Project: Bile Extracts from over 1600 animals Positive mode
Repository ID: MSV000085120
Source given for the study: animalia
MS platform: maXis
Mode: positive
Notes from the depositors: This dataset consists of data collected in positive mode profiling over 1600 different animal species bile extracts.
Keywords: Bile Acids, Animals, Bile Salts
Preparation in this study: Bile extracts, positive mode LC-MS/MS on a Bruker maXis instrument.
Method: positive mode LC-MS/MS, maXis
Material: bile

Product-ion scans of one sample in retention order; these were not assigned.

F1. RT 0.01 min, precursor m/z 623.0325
	[269.935,61]
	[287.945,50]
	[289.944,75]
	[331.952,127]
	[351.961,95]
	[353.952,53]
	[393.966,271]
	[413.976,156]
	[415.970,130]
	[455.988,205]
	[457.985,85]
	[475.991,250]
	[477.988,473]
	[478.990,63]
	[540.005,999]
	[541.011,100]
	[558.017,347]
	[623.032,882]

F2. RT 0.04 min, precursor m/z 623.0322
	[269.935,55]
	[287.947,62]
	[289.942,75]
	[291.940,51]
	[331.951,105]
	[351.958,89]
	[373.968,56]
	[393.970,242]
	[413.977,148]
	[415.971,144]
	[455.985,190]
	[457.983,69]
	[475.992,218]
	[477.988,355]
	[540.006,999]
	[541.010,126]
	[558.017,295]
	[623.031,886]

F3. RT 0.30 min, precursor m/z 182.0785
	[95.042,650]
	[98.978,98]
	[103.048,104]
	[107.044,366]
	[109.066,82]
	[109.084,58]
	[118.060,209]
	[118.996,72]
	[119.012,71]
	[119.044,780]
	[121.060,52]
	[123.039,727]
	[124.040,86]
	[136.071,999]
	[137.077,150]
	[139.890,56]
	[147.042,171]
	[164.070,75]

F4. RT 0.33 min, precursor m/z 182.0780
	[95.020,75]
	[95.045,280]
	[107.008,40]
	[107.045,223]
	[108.067,44]
	[118.060,160]
	[119.045,885]
	[120.047,47]
	[121.049,40]
	[123.039,500]
	[124.041,68]
	[124.995,58]
	[136.037,50]
	[136.071,999]
	[137.073,138]
	[147.039,52]
	[152.074,42]
	[165.058,41]

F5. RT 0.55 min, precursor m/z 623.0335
	[287.945,49]
	[289.943,54]
	[290.931,47]
	[291.937,50]
	[329.960,43]
	[331.953,127]
	[351.962,99]
	[393.970,235]
	[413.976,134]
	[415.965,103]
	[455.985,166]
	[457.988,74]
	[475.994,206]
	[477.987,391]
	[540.006,999]
	[541.009,101]
	[558.015,325]
	[623.032,816]

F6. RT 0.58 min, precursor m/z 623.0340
	[269.940,53]
	[287.946,58]
	[289.941,76]
	[331.953,106]
	[333.946,65]
	[351.957,118]
	[353.955,57]
	[373.963,62]
	[393.969,276]
	[413.978,175]
	[415.971,140]
	[455.985,172]
	[475.992,207]
	[477.989,345]
	[540.005,999]
	[541.013,133]
	[558.017,354]
	[623.032,971]

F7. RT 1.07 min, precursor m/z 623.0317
	[289.936,80]
	[290.926,56]
	[291.937,57]
	[331.952,128]
	[333.945,57]
	[351.960,94]
	[393.970,210]
	[413.976,151]
	[415.972,151]
	[455.989,218]
	[457.979,88]
	[475.992,246]
	[477.991,406]
	[540.005,999]
	[541.007,120]
	[558.016,286]
	[559.013,56]
	[623.032,941]

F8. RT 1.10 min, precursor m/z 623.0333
	[289.943,91]
	[290.926,54]
	[329.956,54]
	[331.955,117]
	[351.961,81]
	[353.952,55]
	[393.972,211]
	[413.973,144]
	[415.969,142]
	[455.989,198]
	[457.982,66]
	[475.994,227]
	[477.991,360]
	[478.982,57]
	[540.005,999]
	[541.009,140]
	[558.019,314]
	[623.032,821]

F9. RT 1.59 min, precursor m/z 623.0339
	[269.933,52]
	[289.941,106]
	[290.926,73]
	[331.952,121]
	[351.958,104]
	[353.959,59]
	[393.971,251]
	[413.976,174]
	[415.975,138]
	[455.987,223]
	[457.985,80]
	[475.996,238]
	[477.991,414]
	[478.981,51]
	[540.007,999]
	[541.009,142]
	[558.015,386]
	[623.033,888]

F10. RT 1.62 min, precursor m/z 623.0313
	[269.936,64]
	[287.947,52]
	[289.941,96]
	[331.950,113]
	[351.957,124]
	[353.955,53]
	[393.972,263]
	[413.974,144]
	[415.973,130]
	[455.984,205]
	[457.985,60]
	[475.990,255]
	[477.990,429]
	[478.985,57]
	[540.006,999]
	[541.010,155]
	[558.018,330]
	[623.035,934]

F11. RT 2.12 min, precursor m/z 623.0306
	[289.938,101]
	[291.936,57]
	[329.956,61]
	[331.953,149]
	[351.956,129]
	[353.952,73]
	[393.969,276]
	[413.977,181]
	[415.971,157]
	[455.987,183]
	[457.983,73]
	[475.990,249]
	[477.988,447]
	[478.983,57]
	[540.006,999]
	[541.005,154]
	[558.014,370]
	[623.032,991]

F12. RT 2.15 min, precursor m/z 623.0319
	[287.949,62]
	[289.945,94]
	[331.950,155]
	[333.955,56]
	[351.960,104]
	[373.967,59]
	[393.970,246]
	[413.974,160]
	[415.974,157]
	[455.985,239]
	[457.975,79]
	[475.990,256]
	[477.990,411]
	[478.990,54]
	[540.005,999]
	[541.007,122]
	[558.017,315]
	[623.032,909]

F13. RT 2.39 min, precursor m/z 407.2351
	[164.105,583]
	[170.109,124]
	[196.113,147]
	[196.132,187]
	[200.116,122]
	[210.110,167]
	[212.125,464]
	[230.135,999]
	[231.137,118]
	[240.111,75]
	[245.192,95]
	[258.141,83]
	[323.150,97]
	[323.194,400]
	[324.198,107]
	[371.160,93]
	[371.207,178]
	[372.218,94]

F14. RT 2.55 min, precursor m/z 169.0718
	[115.050,132]
	[116.055,57]
	[142.048,31]
	[143.041,20]
	[167.034,21]
	[169.074,999]

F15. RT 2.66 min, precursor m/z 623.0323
	[274.928,52]
	[289.944,76]
	[331.954,97]
	[351.960,86]
	[393.971,227]
	[395.966,55]
	[413.974,143]
	[415.974,155]
	[455.988,159]
	[457.985,86]
	[475.991,192]
	[477.990,376]
	[478.993,50]
	[540.007,999]
	[541.005,109]
	[558.017,299]
	[559.019,55]
	[623.032,985]

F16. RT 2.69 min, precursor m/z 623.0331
	[289.939,69]
	[331.954,140]
	[351.957,100]
	[353.957,66]
	[393.970,219]
	[395.967,52]
	[413.975,161]
	[415.969,146]
	[416.958,52]
	[455.988,173]
	[457.983,62]
	[475.993,220]
	[477.988,377]
	[478.987,62]
	[540.006,999]
	[541.018,96]
	[558.016,322]
	[623.030,822]

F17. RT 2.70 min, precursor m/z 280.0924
	[95.052,17]
	[108.040,275]
	[109.043,19]
	[120.074,93]
	[121.080,25]
	[122.064,40]
	[124.083,556]
	[125.089,48]
	[149.021,46]
	[156.007,356]
	[157.010,40]
	[158.003,43]
	[186.028,130]
	[204.041,999]
	[205.043,105]
	[206.034,55]
	[213.110,171]
	[280.090,83]

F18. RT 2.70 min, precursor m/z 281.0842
	[108.020,149]
	[108.038,796]
	[109.044,144]
	[120.076,233]
	[121.079,56]
	[122.066,208]
	[124.081,891]
	[125.078,77]
	[156.006,368]
	[158.005,104]
	[186.030,159]
	[187.033,94]
	[204.039,999]
	[205.045,150]
	[206.041,119]
	[213.111,211]
	[214.113,123]
	[279.086,256]

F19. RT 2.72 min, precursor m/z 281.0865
	[108.038,592]
	[109.041,60]
	[110.064,49]
	[120.077,74]
	[122.067,118]
	[124.081,684]
	[125.081,90]
	[149.026,46]
	[156.008,639]
	[168.064,50]
	[186.034,113]
	[204.041,999]
	[205.037,182]
	[206.037,89]
	[213.067,45]
	[213.112,354]
	[279.085,192]
	[281.085,46]

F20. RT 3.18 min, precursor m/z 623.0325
	[269.937,64]
	[289.941,68]
	[290.934,62]
	[291.939,71]
	[331.953,138]
	[351.962,114]
	[353.952,64]
	[393.968,212]
	[413.976,166]
	[415.970,137]
	[455.988,233]
	[457.982,62]
	[475.991,262]
	[477.988,392]
	[540.005,999]
	[541.011,133]
	[558.015,323]
	[623.032,922]

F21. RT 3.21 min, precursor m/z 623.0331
	[269.936,70]
	[287.952,52]
	[289.941,105]
	[290.927,58]
	[331.953,152]
	[351.960,97]
	[393.968,298]
	[413.976,169]
	[415.974,192]
	[455.987,256]
	[457.987,60]
	[475.994,289]
	[477.988,459]
	[478.988,56]
	[540.006,999]
	[541.007,116]
	[558.018,319]
	[623.032,947]

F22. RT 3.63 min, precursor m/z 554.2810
	[147.960,77]
	[148.001,999]
	[223.060,155]
	[230.048,112]
	[375.216,97]
	[393.239,83]
	[394.243,85]
	[409.154,77]
	[411.248,147]
	[429.265,159]
	[430.256,110]
	[447.280,126]
	[460.255,88]
	[482.228,276]
	[500.239,163]
	[518.241,182]
	[519.232,91]
	[537.266,81]

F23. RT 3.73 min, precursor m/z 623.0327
	[287.944,65]
	[289.940,88]
	[331.953,137]
	[351.960,80]
	[353.953,95]
	[393.971,291]
	[395.962,65]
	[413.977,169]
	[415.971,169]
	[455.987,174]
	[457.984,98]
	[475.996,312]
	[477.989,449]
	[478.986,56]
	[540.006,999]
	[541.009,149]
	[558.014,321]
	[623.033,934]

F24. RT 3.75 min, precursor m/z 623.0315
	[125.983,55]
	[204.970,49]
	[289.944,80]
	[329.960,64]
	[331.949,173]
	[351.961,92]
	[393.969,239]
	[413.976,139]
	[415.972,157]
	[455.985,223]
	[457.980,58]
	[475.992,194]
	[477.987,340]
	[540.005,999]
	[541.012,120]
	[558.017,349]
	[559.020,52]
	[623.031,819]

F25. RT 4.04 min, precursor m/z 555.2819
	[114.064,170]
	[148.000,999]
	[285.004,240]
	[299.061,263]
	[345.260,174]
	[394.243,195]
	[411.253,269]
	[429.264,651]
	[430.268,187]
	[447.291,189]
	[482.221,350]
	[500.234,197]
	[502.255,191]
	[518.250,352]
	[522.235,176]
	[534.211,545]
	[552.219,471]
	[553.243,441]

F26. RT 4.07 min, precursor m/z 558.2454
	[95.085,18]
	[123.115,24]
	[126.021,18]
	[148.006,19]
	[167.037,18]
	[179.067,17]
	[225.029,22]
	[315.098,19]
	[336.241,17]
	[393.231,21]
	[461.263,25]
	[483.692,17]
	[521.282,17]
	[522.211,19]
	[536.212,28]
	[540.245,19]
	[556.211,28]
	[558.243,999]

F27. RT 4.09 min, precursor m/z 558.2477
	[136.058,42]
	[155.072,53]
	[189.215,38]
	[205.089,37]
	[246.094,40]
	[293.128,38]
	[380.311,48]
	[430.274,37]
	[440.199,50]
	[500.200,38]
	[501.231,49]
	[502.211,38]
	[513.176,53]
	[520.265,39]
	[522.235,40]
	[534.266,44]
	[555.263,41]
	[558.245,999]

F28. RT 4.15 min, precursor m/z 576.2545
	[107.083,49]
	[126.017,52]
	[171.114,36]
	[209.131,74]
	[211.140,97]
	[225.164,36]
	[227.169,36]
	[239.181,47]
	[250.108,43]
	[252.179,44]
	[271.211,46]
	[279.218,40]
	[295.209,39]
	[377.273,63]
	[502.303,85]
	[503.283,49]
	[504.217,47]
	[576.261,999]

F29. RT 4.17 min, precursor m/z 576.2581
	[102.088,82]
	[197.141,59]
	[209.127,97]
	[211.152,103]
	[225.145,55]
	[250.082,61]
	[250.108,61]
	[252.191,58]
	[276.127,62]
	[353.229,58]
	[359.282,63]
	[370.198,65]
	[375.196,70]
	[502.293,100]
	[522.211,59]
	[574.209,82]
	[574.262,66]
	[576.261,999]

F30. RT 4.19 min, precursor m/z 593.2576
	[147.996,64]
	[248.091,55]
	[253.191,62]
	[255.204,77]
	[353.241,81]
	[518.264,52]
	[536.238,103]
	[538.278,55]
	[552.174,69]
	[552.230,245]
	[553.235,84]
	[570.157,83]
	[570.236,999]
	[571.193,88]
	[571.248,283]
	[572.259,154]
	[573.237,86]
	[588.248,64]

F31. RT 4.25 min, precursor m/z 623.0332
	[289.942,57]
	[331.956,92]
	[351.961,95]
	[352.947,44]
	[353.958,47]
	[393.969,176]
	[413.977,161]
	[415.972,126]
	[455.987,185]
	[457.986,55]
	[475.991,195]
	[477.988,374]
	[478.982,54]
	[540.005,938]
	[541.009,101]
	[558.017,314]
	[559.019,52]
	[623.031,999]

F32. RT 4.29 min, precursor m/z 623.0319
	[287.948,40]
	[289.941,54]
	[331.951,108]
	[351.954,79]
	[353.955,51]
	[373.959,40]
	[393.969,202]
	[413.972,133]
	[415.971,128]
	[455.987,202]
	[457.980,50]
	[475.993,194]
	[477.989,358]
	[540.006,883]
	[541.010,127]
	[558.015,285]
	[559.021,39]
	[623.031,999]

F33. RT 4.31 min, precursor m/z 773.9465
	[126.018,19]
	[208.062,196]
	[209.063,17]
	[213.158,14]
	[337.250,256]
	[338.254,66]
	[462.265,999]
	[463.269,303]
	[464.265,92]
	[480.277,236]
	[481.279,77]
	[482.280,26]
	[498.287,247]
	[499.291,71]
	[500.291,24]
	[516.298,418]
	[517.301,124]
	[518.300,40]

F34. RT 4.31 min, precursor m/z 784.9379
	[148.000,83]
	[208.061,239]
	[337.250,229]
	[413.261,67]
	[431.281,70]
	[462.266,999]
	[463.268,306]
	[464.267,69]
	[480.274,224]
	[498.284,235]
	[499.295,86]
	[502.260,80]
	[516.296,404]
	[517.300,157]
	[520.267,136]
	[538.281,865]
	[539.282,246]
	[540.281,87]

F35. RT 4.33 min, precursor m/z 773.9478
	[126.015,18]
	[208.062,207]
	[209.064,23]
	[337.250,258]
	[338.254,69]
	[462.265,999]
	[463.270,296]
	[464.265,107]
	[465.273,21]
	[480.277,304]
	[481.281,79]
	[482.283,33]
	[498.287,265]
	[499.289,79]
	[500.288,22]
	[516.298,411]
	[517.298,136]
	[518.299,32]

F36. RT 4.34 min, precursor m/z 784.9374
	[147.999,66]
	[208.062,258]
	[337.251,194]
	[338.257,66]
	[413.264,93]
	[431.275,73]
	[462.266,999]
	[463.268,316]
	[464.269,97]
	[480.279,245]
	[481.278,88]
	[498.289,249]
	[502.264,94]
	[516.295,401]
	[517.301,146]
	[520.274,154]
	[538.280,837]
	[539.284,228]

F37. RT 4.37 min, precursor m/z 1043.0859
	[462.274,568]
	[463.233,117]
	[463.272,219]
	[480.278,411]
	[481.280,205]
	[498.283,569]
	[499.291,132]
	[516.225,268]
	[516.302,994]
	[517.300,466]
	[518.290,200]
	[538.274,999]
	[539.282,308]
	[540.252,124]
	[540.297,116]
	[1031.583,225]
	[1031.625,184]
	[1032.595,178]

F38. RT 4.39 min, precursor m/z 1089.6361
	[271.203,222]
	[395.289,273]
	[462.267,705]
	[463.267,275]
	[471.309,177]
	[480.263,240]
	[498.286,406]
	[502.296,400]
	[516.298,417]
	[517.306,214]
	[520.293,385]
	[538.278,999]
	[539.289,307]
	[556.329,524]
	[560.266,511]
	[561.268,259]
	[574.345,748]
	[575.343,204]

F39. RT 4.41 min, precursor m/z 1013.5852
	[126.019,29]
	[208.061,124]
	[337.251,227]
	[338.256,83]
	[462.195,101]
	[462.266,999]
	[463.269,329]
	[464.264,78]
	[480.186,32]
	[480.279,388]
	[481.279,130]
	[482.262,27]
	[482.285,31]
	[498.285,192]
	[499.297,73]
	[516.299,249]
	[517.301,98]
	[520.266,39]

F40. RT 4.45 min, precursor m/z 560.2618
	[145.096,32]
	[280.037,33]
	[505.215,23]
	[536.274,22]
	[558.250,35]
	[560.262,999]

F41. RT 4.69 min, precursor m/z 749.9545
	[126.017,24]
	[163.149,14]
	[175.149,19]
	[201.158,26]
	[208.059,31]
	[215.175,20]
	[288.126,13]
	[314.132,12]
	[339.267,52]
	[340.267,17]
	[464.281,999]
	[465.286,262]
	[466.283,92]
	[467.284,14]
	[482.295,134]
	[483.290,32]
	[484.291,13]
	[500.302,26]

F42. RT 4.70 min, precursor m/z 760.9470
	[147.996,35]
	[215.178,34]
	[339.266,34]
	[464.282,999]
	[465.285,361]
	[466.291,116]
	[482.292,130]
	[483.299,50]
	[486.272,290]
	[487.266,62]
	[488.243,32]
	[504.188,57]
	[504.275,351]
	[505.276,71]
	[522.171,36]
	[522.283,552]
	[523.285,153]
	[524.281,69]

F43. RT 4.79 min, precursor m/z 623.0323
	[287.948,65]
	[289.942,94]
	[329.956,91]
	[331.953,125]
	[351.963,151]
	[353.954,56]
	[393.969,236]
	[413.976,164]
	[415.972,134]
	[455.987,205]
	[457.977,71]
	[475.991,245]
	[477.990,378]
	[478.987,62]
	[540.007,999]
	[541.010,116]
	[558.015,347]
	[623.032,988]

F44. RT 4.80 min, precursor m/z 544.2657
	[148.001,24]
	[164.141,19]
	[182.115,22]
	[211.926,18]
	[246.104,23]
	[270.988,19]
	[271.195,18]
	[441.305,17]
	[483.555,23]
	[518.219,19]
	[524.258,18]
	[526.185,19]
	[536.203,19]
	[542.217,46]
	[542.260,40]
	[544.268,999]

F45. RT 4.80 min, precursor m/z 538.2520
	[107.994,83]
	[148.001,307]
	[149.000,88]
	[171.111,83]
	[175.148,68]
	[223.052,71]
	[253.191,90]
	[337.236,84]
	[413.250,88]
	[431.264,70]
	[486.254,109]
	[502.234,164]
	[504.272,73]
	[520.232,176]
	[520.277,67]
	[521.195,68]
	[521.267,67]
	[538.249,999]

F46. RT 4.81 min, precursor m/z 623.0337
	[287.944,51]
	[289.946,93]
	[331.951,174]
	[351.960,123]
	[353.953,66]
	[393.973,264]
	[395.966,54]
	[413.978,175]
	[415.972,153]
	[416.957,54]
	[455.986,254]
	[457.983,91]
	[475.997,245]
	[477.991,415]
	[540.006,999]
	[541.009,144]
	[558.016,392]
	[623.035,928]

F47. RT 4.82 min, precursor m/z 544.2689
	[163.994,18]
	[184.075,25]
	[188.064,17]
	[213.157,26]
	[241.193,19]
	[275.142,17]
	[406.231,19]
	[526.270,23]
	[542.248,37]
	[544.270,999]

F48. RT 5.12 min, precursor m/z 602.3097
	[121.097,32]
	[147.095,33]
	[169.981,49]
	[276.118,33]
	[544.277,34]
	[558.205,40]
	[561.298,34]
	[596.296,37]
	[600.233,37]
	[600.297,85]
	[602.308,999]

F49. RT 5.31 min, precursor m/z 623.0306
	[289.939,60]
	[331.953,132]
	[351.961,104]
	[353.953,80]
	[373.962,52]
	[391.973,56]
	[393.971,206]
	[395.960,54]
	[413.974,168]
	[415.968,109]
	[455.986,210]
	[475.994,198]
	[477.990,409]
	[478.988,56]
	[540.006,999]
	[541.005,100]
	[558.018,320]
	[623.035,880]

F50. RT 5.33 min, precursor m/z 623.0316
	[289.944,82]
	[290.923,63]
	[331.953,177]
	[333.943,55]
	[351.958,120]
	[373.962,63]
	[393.967,260]
	[413.975,156]
	[415.971,155]
	[455.986,222]
	[457.976,59]
	[475.995,218]
	[477.988,398]
	[478.984,63]
	[540.005,999]
	[541.004,113]
	[558.019,341]
	[623.031,829]

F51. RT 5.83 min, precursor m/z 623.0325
	[289.946,80]
	[291.943,58]
	[331.951,142]
	[351.960,108]
	[373.959,64]
	[393.972,207]
	[395.972,74]
	[413.978,131]
	[415.972,132]
	[455.990,224]
	[475.986,178]
	[477.988,409]
	[478.991,58]
	[539.925,81]
	[540.008,999]
	[541.006,149]
	[558.016,268]
	[623.033,798]

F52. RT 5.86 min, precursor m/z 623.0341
	[269.940,75]
	[287.945,71]
	[289.940,65]
	[331.954,72]
	[351.956,83]
	[393.968,174]
	[413.976,141]
	[415.973,147]
	[455.988,199]
	[457.988,61]
	[475.991,270]
	[477.985,363]
	[478.984,68]
	[539.902,77]
	[540.007,999]
	[541.011,121]
	[558.014,243]
	[623.032,713]

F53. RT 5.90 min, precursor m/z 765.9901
	[104.074,17]
	[104.102,275]
	[105.094,15]
	[105.110,12]
	[184.065,14]
	[313.269,12]
	[459.247,377]
	[460.173,12]
	[460.248,96]
	[461.253,21]
	[496.342,25]
	[515.319,11]
	[518.133,11]
	[518.320,999]
	[519.323,239]
	[520.322,52]

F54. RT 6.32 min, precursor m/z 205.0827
	[121.024,204]
	[148.975,46]
	[149.018,999]
	[150.023,185]
	[161.056,41]
	[168.033,42]

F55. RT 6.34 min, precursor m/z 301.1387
	[136.923,90]
	[161.075,54]
	[172.958,76]
	[190.962,317]
	[195.962,63]
	[228.980,215]
	[246.988,89]
	[271.072,56]
	[301.138,999]

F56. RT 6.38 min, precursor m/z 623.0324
	[184.068,155]
	[327.073,103]
	[331.952,133]
	[351.960,89]
	[353.956,64]
	[373.970,68]
	[393.971,263]
	[395.964,69]
	[413.979,152]
	[415.972,152]
	[455.985,212]
	[475.999,242]
	[477.991,530]
	[478.994,65]
	[540.009,999]
	[541.008,168]
	[558.012,366]
	[623.026,934]

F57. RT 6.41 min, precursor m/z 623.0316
	[184.074,53]
	[269.928,55]
	[291.934,80]
	[331.950,174]
	[351.960,76]
	[393.965,210]
	[395.958,64]
	[413.974,145]
	[415.971,132]
	[455.986,235]
	[457.979,75]
	[475.998,194]
	[477.989,291]
	[478.974,81]
	[540.006,999]
	[541.013,83]
	[558.018,291]
	[623.033,853]

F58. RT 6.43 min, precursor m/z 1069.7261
	[104.100,320]
	[156.998,52]
	[184.069,75]
	[487.214,76]
	[487.282,233]
	[488.269,85]
	[524.368,67]
	[546.188,69]
	[546.350,999]
	[547.350,346]
	[548.363,85]
	[795.363,43]
	[1027.924,59]

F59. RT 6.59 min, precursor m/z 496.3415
	[104.102,180]
	[124.994,114]
	[134.996,124]
	[166.071,54]
	[173.018,59]
	[184.067,999]
	[185.078,75]
	[257.245,59]
	[355.275,80]
	[355.322,127]

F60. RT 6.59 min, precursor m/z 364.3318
	[119.082,74]
	[126.061,71]
	[139.069,119]
	[140.072,42]
	[147.111,35]
	[152.083,35]
	[251.039,38]
	[294.320,110]
	[336.322,36]
	[364.330,999]

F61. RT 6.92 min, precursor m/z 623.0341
	[267.938,59]
	[289.941,76]
	[331.945,131]
	[333.952,72]
	[351.955,109]
	[352.950,60]
	[393.970,287]
	[413.973,163]
	[415.969,128]
	[455.985,138]
	[457.988,73]
	[475.994,265]
	[477.989,445]
	[478.972,62]
	[540.003,999]
	[541.004,91]
	[558.019,305]
	[623.031,832]

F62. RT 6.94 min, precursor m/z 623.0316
	[329.950,77]
	[331.955,180]
	[351.957,119]
	[352.946,66]
	[353.951,71]
	[373.961,69]
	[393.969,215]
	[395.960,86]
	[413.977,165]
	[415.978,150]
	[455.985,170]
	[457.983,76]
	[475.994,269]
	[477.989,408]
	[540.003,999]
	[541.010,153]
	[558.020,294]
	[623.034,926]

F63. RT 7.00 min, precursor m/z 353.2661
	[99.017,52]
	[124.999,161]
	[184.028,129]
	[184.069,999]
	[243.194,48]
	[256.263,54]
	[264.269,321]
	[265.270,178]

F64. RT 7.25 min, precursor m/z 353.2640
	[97.096,51]
	[108.080,50]
	[124.976,67]
	[124.996,97]
	[133.072,83]
	[149.101,47]
	[166.151,47]
	[171.114,47]
	[184.023,86]
	[184.069,999]
	[185.064,74]
	[215.926,48]
	[264.271,426]
	[265.272,162]

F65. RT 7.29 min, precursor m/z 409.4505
	[121.098,12]
	[124.989,22]
	[134.982,15]
	[134.999,14]
	[142.068,13]
	[184.071,127]
	[189.160,19]
	[213.173,14]
	[213.226,57]
	[214.200,13]
	[214.253,26]
	[241.263,37]
	[264.266,79]
	[265.269,13]
	[327.079,13]
	[353.248,12]
	[407.240,12]
	[409.447,999]

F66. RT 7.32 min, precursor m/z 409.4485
	[98.973,25]
	[184.071,328]
	[185.070,37]
	[186.212,35]
	[213.220,55]
	[241.252,43]
	[264.268,99]
	[337.179,20]
	[353.390,25]
	[407.232,25]
	[409.446,999]

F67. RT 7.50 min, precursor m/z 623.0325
	[125.990,78]
	[269.936,96]
	[287.946,95]
	[290.927,75]
	[311.946,81]
	[331.956,137]
	[351.959,161]
	[352.939,71]
	[393.971,268]
	[413.974,158]
	[415.967,155]
	[455.990,183]
	[475.997,273]
	[477.984,447]
	[540.007,876]
	[540.999,80]
	[558.012,383]
	[623.036,999]

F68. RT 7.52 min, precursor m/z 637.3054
	[147.117,101]
	[184.072,84]
	[189.153,84]
	[239.043,117]
	[264.269,142]
	[337.023,516]
	[338.018,93]
	[393.086,653]
	[394.065,103]
	[394.093,140]
	[469.090,108]
	[469.110,127]
	[525.184,388]
	[526.184,146]
	[581.238,999]
	[582.244,390]
	[583.277,88]
	[637.309,137]

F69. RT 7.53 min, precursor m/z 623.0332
	[289.944,103]
	[331.946,195]
	[351.961,74]
	[373.967,76]
	[393.968,195]
	[395.964,73]
	[413.970,126]
	[414.981,74]
	[415.972,131]
	[455.965,122]
	[455.990,161]
	[475.978,222]
	[477.992,438]
	[540.006,999]
	[541.007,81]
	[557.930,80]
	[558.013,255]
	[623.030,808]

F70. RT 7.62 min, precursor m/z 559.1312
	[134.997,51]
	[223.057,73]
	[224.063,54]
	[225.037,144]
	[226.040,43]
	[227.031,75]
	[228.045,35]
	[270.980,32]
	[285.009,42]
	[286.993,44]
	[288.010,48]
	[299.061,90]
	[300.040,33]
	[301.055,84]
	[302.065,38]
	[355.061,44]
	[357.065,64]
	[559.132,999]

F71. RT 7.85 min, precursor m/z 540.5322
	[134.986,47]
	[140.059,44]
	[146.072,50]
	[147.965,72]
	[256.264,999]
	[257.258,225]
	[259.053,44]
	[283.262,179]
	[284.229,46]
	[284.278,142]
	[284.300,244]
	[285.282,63]
	[302.294,46]
	[311.244,59]
	[311.288,615]
	[312.296,151]
	[313.344,69]
	[540.530,510]

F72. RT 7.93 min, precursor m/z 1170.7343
	[163.054,38]
	[184.070,43]
	[264.201,45]
	[264.266,621]
	[265.270,102]
	[282.278,80]
	[490.488,47]
	[502.503,99]
	[503.501,86]
	[504.505,40]
	[520.363,47]
	[520.505,999]
	[521.509,300]
	[522.511,78]
	[682.558,108]
	[683.545,96]
	[781.619,37]
	[1152.741,35]

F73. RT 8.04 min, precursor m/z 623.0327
	[125.982,112]
	[245.940,66]
	[290.929,71]
	[329.947,81]
	[331.952,164]
	[351.962,113]
	[393.971,236]
	[413.972,215]
	[415.975,122]
	[455.989,181]
	[475.991,226]
	[477.983,289]
	[539.890,76]
	[539.934,95]
	[540.008,999]
	[541.015,187]
	[558.008,254]
	[623.037,792]

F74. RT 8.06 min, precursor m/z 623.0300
	[287.942,70]
	[289.938,112]
	[329.960,111]
	[331.955,258]
	[351.964,108]
	[373.965,94]
	[393.957,196]
	[395.959,78]
	[413.979,177]
	[415.973,130]
	[455.987,343]
	[457.982,76]
	[475.989,226]
	[477.990,376]
	[540.006,999]
	[541.012,127]
	[558.018,322]
	[623.031,831]
